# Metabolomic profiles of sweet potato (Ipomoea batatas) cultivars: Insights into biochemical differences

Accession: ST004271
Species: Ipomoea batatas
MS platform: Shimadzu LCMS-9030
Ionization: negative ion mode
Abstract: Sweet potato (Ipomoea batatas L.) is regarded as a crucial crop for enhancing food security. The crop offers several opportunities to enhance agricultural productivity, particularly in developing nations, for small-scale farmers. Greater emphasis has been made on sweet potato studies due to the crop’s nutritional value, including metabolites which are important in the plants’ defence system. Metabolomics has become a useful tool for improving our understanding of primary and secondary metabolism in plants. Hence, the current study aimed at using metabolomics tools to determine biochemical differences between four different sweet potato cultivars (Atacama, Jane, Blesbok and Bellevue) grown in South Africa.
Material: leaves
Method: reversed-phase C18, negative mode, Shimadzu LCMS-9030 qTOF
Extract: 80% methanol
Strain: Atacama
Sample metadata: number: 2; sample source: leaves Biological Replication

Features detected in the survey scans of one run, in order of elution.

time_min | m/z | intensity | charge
6.89 | 527.219 | 2.5e3 | 1
6.89 | 624.277 | 2.4e3 | 1
6.89 | 447.069 | 1.9e3 | -
6.89 | 445.144 | 1.9e3 | -
6.89 | 555.809 | 1.6e3 | -
6.89 | 481.824 | 1.5e3 | -
6.89 | 445.102 | 1.4e3 | -
6.89 | 481.889 | 1.2e3 | -
6.90 | 572.100 | 2.5e3 | 1
6.90 | 555.863 | 2.3e3 | 1
6.90 | 482.750 | 1.5e3 | -
6.90 | 557.905 | 1.3e3 | -
6.90 | 557.192 | 1.2e3 | -
6.90 | 556.944 | 1.2e3 | -
6.90 | 601.155 | 1.1e3 | -
6.91 | 555.832 | 2.8e3 | -
6.91 | 555.691 | 1.7e3 | -
6.91 | 446.868 | 1.6e3 | -
6.91 | 447.036 | 1.6e3 | -
6.91 | 556.889 | 1.5e3 | -
6.91 | 556.918 | 1.3e3 | -
6.91 | 481.760 | 1.3e3 | -
6.91 | 557.003 | 1.3e3 | -
6.91 | 448.014 | 1.1e3 | -
6.91 | 570.102 | 3.6e3 | -
6.91 | 555.996 | 1.4e3 | -
6.91 | 600.159 | 1.4e3 | -
6.91 | 558.001 | 1.0e3 | -
6.91 | 995.613 | 9.8e2 | -
6.91 | 639.284 | 9.8e2 | -
6.91 | 278.159 | 3.9e3 | -
6.91 | 595.179 | 2.2e3 | -
6.91 | 555.717 | 1.5e3 | -
6.91 | 567.137 | 1.2e3 | -
6.91 | 481.211 | 1.2e3 | -
6.91 | 445.048 | 1.2e3 | -
6.92 | 547.165 | 3.7e3 | -
6.92 | 556.973 | 1.6e3 | 2
6.92 | 679.394 | 1.0e3 | -
6.92 | 606.125 | 1.0e3 | -
6.92 | 446.774 | 2.5e3 | -
6.92 | 566.338 | 1.8e3 | -
6.92 | 961.367 | 1.3e3 | -
6.92 | 555.054 | 1.1e3 | -
6.93 | 566.135 | 3.5e3 | -
6.93 | 565.139 | 3.1e3 | -
6.93 | 533.290 | 2.0e3 | -
6.93 | 556.122 | 1.5e3 | -
6.93 | 555.780 | 1.4e3 | -
6.93 | 555.888 | 1.4e3 | -
6.93 | 528.160 | 1.7e3 | -
6.93 | 556.230 | 1.6e3 | -
6.93 | 557.223 | 1.4e3 | -
6.93 | 557.369 | 1.3e3 | -
6.93 | 447.123 | 1.3e3 | -
6.93 | 556.721 | 1.0e3 | -
6.93 | 557.416 | 9.7e2 | -
6.93 | 555.634 | 9.6e2 | -
6.94 | 446.298 | 1.4e3 | -
6.94 | 555.657 | 1.3e3 | -
6.94 | 447.498 | 1.2e3 | -
6.94 | 446.896 | 1.5e3 | -
6.95 | 555.850 | 1.5e3 | -
6.95 | 574.166 | 1.1e3 | -
6.95 | 556.092 | 1.1e3 | -
6.95 | 481.202 | 1.3e3 | -
6.95 | 555.894 | 1.1e3 | -
6.95 | 557.860 | 9.9e2 | -
6.95 | 952.564 | 3.3e3 | 1
6.95 | 556.217 | 2.1e3 | -
6.96 | 445.925 | 2.6e3 | -
6.96 | 515.227 | 2.1e3 | -
6.96 | 445.079 | 1.5e3 | -
6.96 | 327.184 | 1.4e3 | -
6.96 | 449.254 | 1.1e3 | -
6.96 | 544.163 | 1.1e3 | -
6.96 | 436.245 | 1.1e3 | -
6.97 | 557.392 | 1.5e3 | -
6.97 | 949.571 | 1.1e3 | -
6.97 | 445.175 | 3.0e3 | -
6.97 | 556.777 | 1.4e3 | 3
6.97 | 555.972 | 1.2e3 | -
6.97 | 556.365 | 1.2e3 | -
6.97 | 867.482 | 3.4e3 | 1
6.97 | 581.212 | 2.4e3 | -
6.97 | 533.162 | 1.9e3 | 1
6.97 | 576.191 | 1.4e3 | -
6.97 | 562.147 | 1.3e3 | -
6.98 | 901.464 | 3.7e3 | 1
6.98 | 555.920 | 1.4e3 | -
6.98 | 556.837 | 1.2e3 | -
6.98 | 459.232 | 1.1e3 | -
6.98 | 605.302 | 9.8e2 | -
6.98 | 556.025 | 9.7e2 | -
6.98 | 853.466 | 4.0e3 | 1
6.98 | 557.035 | 1.1e3 | -
6.98 | 443.224 | 1.0e3 | -
6.99 | 531.213 | 2.2e3 | -
6.99 | 555.852 | 1.9e3 | -
6.99 | 875.449 | 1.0e3 | 1
6.99 | 445.546 | 2.2e3 | -
7.00 | 556.172 | 3.6e3 | -
7.00 | 841.466 | 1.5e3 | -
7.00 | 505.195 | 1.4e3 | -
7.00 | 855.477 | 1.0e3 | -
7.00 | 691.261 | 1.1e3 | -
7.00 | 445.133 | 1.1e3 | -
7.00 | 556.120 | 1.1e3 | -
7.01 | 863.389 | 1.9e3 | -
7.01 | 384.276 | 9.8e2 | -
7.01 | 555.100 | 2.5e3 | -
7.01 | 916.507 | 2.5e3 | -
7.01 | 581.212 | 1.9e3 | -
7.01 | 937.486 | 1.6e3 | 1
7.02 | 556.154 | 1.8e3 | -
7.02 | 576.180 | 1.2e3 | -
7.02 | 482.827 | 1.0e3 | -
7.02 | 555.991 | 9.7e2 | -
7.02 | 889.482 | 2.3e3 | 1
7.02 | 475.249 | 1.5e3 | -
7.02 | 613.245 | 1.1e3 | -
7.03 | 559.309 | 3.0e3 | -
7.03 | 985.507 | 2.4e3 | 1
7.03 | 459.252 | 1.7e3 | -
7.03 | 295.228 | 1.5e3 | -
7.03 | 481.189 | 1.4e3 | -
7.03 | 553.195 | 1.4e3 | -
7.03 | 555.692 | 1.2e3 | -
7.03 | 649.198 | 1.1e3 | -
7.03 | 481.215 | 1.1e3 | 2
7.03 | 964.529 | 2.2e3 | -
7.03 | 445.174 | 1.7e3 | -
7.03 | 675.245 | 1.4e3 | -
7.03 | 482.723 | 1.7e3 | -
7.03 | 481.161 | 1.2e3 | -
7.03 | 585.222 | 1.1e3 | -
7.03 | 727.405 | 1.0e3 | -
7.03 | 864.391 | 9.6e2 | -
7.04 | 715.369 | 1.9e3 | 1
7.04 | 617.235 | 1.8e3 | -
7.04 | 556.053 | 1.1e3 | -
7.04 | 481.125 | 1.0e3 | -
7.04 | 555.207 | 3.6e3 | -
7.04 | 481.801 | 1.6e3 | -
7.04 | 539.217 | 1.4e3 | -
7.04 | 446.084 | 1.4e3 | -
7.04 | 482.412 | 1.4e3 | -
7.05 | 601.217 | 1.4e3 | -
7.05 | 481.640 | 9.7e2 | -
7.05 | 482.806 | 1.3e3 | -
7.05 | 569.212 | 1.2e3 | -
7.05 | 555.711 | 1.1e3 | -
7.05 | 482.779 | 1.0e3 | -
7.06 | 675.249 | 1.1e3 | -
7.06 | 555.148 | 3.6e3 | -
7.06 | 481.767 | 1.7e3 | -
7.06 | 445.701 | 1.6e3 | -
7.06 | 483.811 | 1.1e3 | -
7.06 | 576.189 | 1.0e3 | -
7.07 | 532.321 | 1.2e3 | -
7.07 | 445.730 | 1.0e3 | -
7.07 | 453.283 | 2.0e3 | -
7.07 | 481.874 | 1.0e3 | -
7.07 | 579.231 | 1.0e3 | -
7.07 | 766.527 | 1.3e3 | -
7.07 | 701.356 | 1.2e3 | -
7.07 | 445.860 | 1.1e3 | -
7.07 | 602.166 | 1.1e3 | -
7.07 | 481.416 | 1.0e3 | -
7.08 | 917.517 | 2.2e3 | 1
7.08 | 762.531 | 1.1e3 | -
7.08 | 481.728 | 1.1e3 | -
7.08 | 929.517 | 1.0e3 | -
7.08 | 965.544 | 3.8e3 | -
7.08 | 555.157 | 3.2e3 | -
7.08 | 327.184 | 2.1e3 | -
7.08 | 481.755 | 1.6e3 | -
7.09 | 531.319 | 2.3e3 | -
7.09 | 584.202 | 2.0e3 | -
7.09 | 255.171 | 1.4e3 | -
7.09 | 481.139 | 1.2e3 | -
7.09 | 764.529 | 1.6e3 | -
7.09 | 433.346 | 1.3e3 | 1
7.09 | 582.129 | 1.1e3 | -
7.09 | 555.122 | 2.2e3 | -
7.09 | 987.521 | 2.2e3 | 1
7.09 | 651.287 | 1.0e3 | -
7.10 | 967.554 | 1.5e3 | 1
7.10 | 483.701 | 1.2e3 | -
7.10 | 989.534 | 1.1e3 | -
7.10 | 583.163 | 1.1e3 | -
7.10 | 475.209 | 2.0e3 | -
7.10 | 483.652 | 1.1e3 | -
7.10 | 636.263 | 9.9e2 | -
7.11 | 581.099 | 1.9e3 | -
7.11 | 581.963 | 1.5e3 | -
7.11 | 966.543 | 1.4e3 | -
7.11 | 541.228 | 1.1e3 | -
7.11 | 579.193 | 1.0e3 | -
7.11 | 599.312 | 1.8e3 | -
